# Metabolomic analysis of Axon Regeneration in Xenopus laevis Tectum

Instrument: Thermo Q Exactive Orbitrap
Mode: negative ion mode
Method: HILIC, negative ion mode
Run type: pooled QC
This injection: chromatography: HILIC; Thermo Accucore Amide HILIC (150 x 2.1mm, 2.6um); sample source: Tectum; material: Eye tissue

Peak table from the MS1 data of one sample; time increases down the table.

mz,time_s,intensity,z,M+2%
287.0845,3,9.6e4,-,-
305.9634,3,8.2e4,-,-
381.1604,3,8.0e4,1,30
170.8701,3,7.9e4,-,-
307.9609,3,7.4e4,1,38
180.8990,3,7.2e4,-,-
128.9585,3,4.9e4,-,-
391.1892,3,4.9e4,1,-
178.8148,3,4.3e4,-,-
224.8032,3,4.0e4,-,-
172.8672,3,3.8e4,-,-
166.8324,3,3.5e4,-,-
146.9377,3,3.4e4,-,-
176.8166,3,3.1e4,-,-
256.0496,3,2.7e4,-,-
214.8796,3,2.7e4,-,-
185.8651,3,2.0e4,-,-
125.8992,3,1.6e4,-,-
314.1125,3,1.3e4,-,-
255.8222,3,1.3e4,-,-
277.1307,3,1.1e4,-,-
238.8581,3,1.0e4,-,-
231.0709,3,9.4e3,-,-
197.8893,3,9.3e3,-,-
249.0993,3,9.3e3,-,-
246.1248,3,9.0e3,-,-
141.8671,3,8.7e3,-,-
209.0613,3,7.5e3,-,-
215.1380,3,7.3e3,-,-
228.7985,3,7.2e3,-,-
92.0058,7,1.1e5,-,-
189.9310,7,1.0e5,-,-
128.9585,7,1.0e5,-,-
129.9747,7,9.1e4,-,-
258.9160,7,8.1e4,-,-
305.9634,7,8.1e4,-,-
326.8301,7,7.8e4,-,-
182.8961,7,7.6e4,-,-
307.9609,7,7.3e4,-,-
248.9605,7,7.0e4,-,-
158.8459,7,6.9e4,-,-
178.8148,7,6.9e4,-,-
107.9927,7,6.6e4,-,-
142.8957,7,6.5e4,-,-
214.8796,7,5.7e4,-,-
126.8800,7,5.6e4,-,-
230.7662,7,5.6e4,-,-
148.0065,7,5.5e4,-,-
146.9650,7,5.2e4,-,-
232.7637,7,5.2e4,-,-
197.8893,7,4.9e4,-,-
123.9010,7,4.7e4,-,-
188.9326,7,4.6e4,-,-
234.7615,7,4.4e4,-,-
191.8545,7,4.0e4,-,-
316.9480,7,3.9e4,-,-
128.8770,7,3.7e4,-,-
248.8871,7,3.6e4,-,-
93.0067,7,3.6e4,-,-
316.8011,7,3.3e4,-,-
309.9586,7,3.2e4,-,-
235.9260,7,3.1e4,-,-
207.9182,7,3.1e4,-,-
179.9021,7,2.9e4,-,-
185.8651,7,2.7e4,-,-
159.8778,7,2.4e4,-,-
231.9315,7,2.4e4,-,-
125.8992,7,2.4e4,-,-
144.8939,7,2.3e4,-,-
325.1846,7,2.2e4,-,-
216.8767,7,1.9e4,-,-
384.9358,7,1.7e4,-,-
82.9529,7,1.7e4,-,-
308.7695,7,1.6e4,-,-
215.8682,7,1.6e4,-,-
255.8222,7,1.6e4,-,-
152.9246,7,1.6e4,-,-
257.8192,7,1.6e4,-,-
144.8927,7,1.6e4,-,-
236.7587,7,1.4e4,-,-
225.8971,7,1.4e4,-,-
311.1689,7,1.3e4,-,-
161.8749,7,1.3e4,-,-
119.9459,7,1.3e4,-,-
141.8671,7,1.1e4,-,-
117.0182,7,1.0e4,-,-
277.1307,7,9.8e3,-,-
253.7726,7,9.5e3,-,-
217.8653,7,9.2e3,-,-
339.2001,7,9.1e3,-,-
98.9478,7,8.8e3,-,-
169.8732,7,8.4e3,-,-
159.8860,7,7.0e3,-,-
245.9472,7,6.4e3,-,-
159.8686,8,5.0e4,-,-
178.8797,8,1.9e4,-,-
244.8067,8,1.6e4,-,-
180.8990,11,7.2e4,-,-
170.8701,11,6.7e4,-,-
92.0058,11,6.5e4,-,-
